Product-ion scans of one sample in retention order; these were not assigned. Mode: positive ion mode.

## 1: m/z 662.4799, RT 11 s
intense (40-100%)	647.441,569.401,428.259,304.278,278.207,277.218,235.128,191.087
moderate (10-40%)	569.331,531.050,457.970,345.300,278.221,218.016

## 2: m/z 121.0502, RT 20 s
intense (40-100%)	121.050
moderate (10-40%)	121.060,121.036
faint (0-10%)	121.084,121.073,120.878,120.857

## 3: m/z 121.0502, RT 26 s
intense (40-100%)	121.050
faint (0-10%)	108.542

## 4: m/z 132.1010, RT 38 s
intense (40-100%)	117.015,107.040,103.948
moderate (10-40%)	117.030,116.924,115.997,110.851,106.047,105.943,103.996,103.989,103.937
faint (0-10%)	107.053,106.055

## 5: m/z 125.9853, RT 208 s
intense (40-100%)	113.396,111.244

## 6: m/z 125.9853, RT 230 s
intense (40-100%)	103.055
moderate (10-40%)	106.018,103.068,100.960

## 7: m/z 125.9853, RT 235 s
intense (40-100%)	100.961
moderate (10-40%)	111.247
faint (0-10%)	100.984

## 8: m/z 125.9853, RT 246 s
intense (40-100%)	110.885

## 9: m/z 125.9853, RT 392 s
intense (40-100%)	105.961
moderate (10-40%)	108.048,105.975,105.969

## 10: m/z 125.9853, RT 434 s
intense (40-100%)	100.954
faint (0-10%)	112.966,105.132,100.976

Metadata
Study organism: Environmental
Instrument: Agilent 6545 LC/Q-TOF
Material: ex vivo human gut microbiome community
Treatment: nicardipine
Dataset: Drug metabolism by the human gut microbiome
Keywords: Human microbiome, drug metabolism
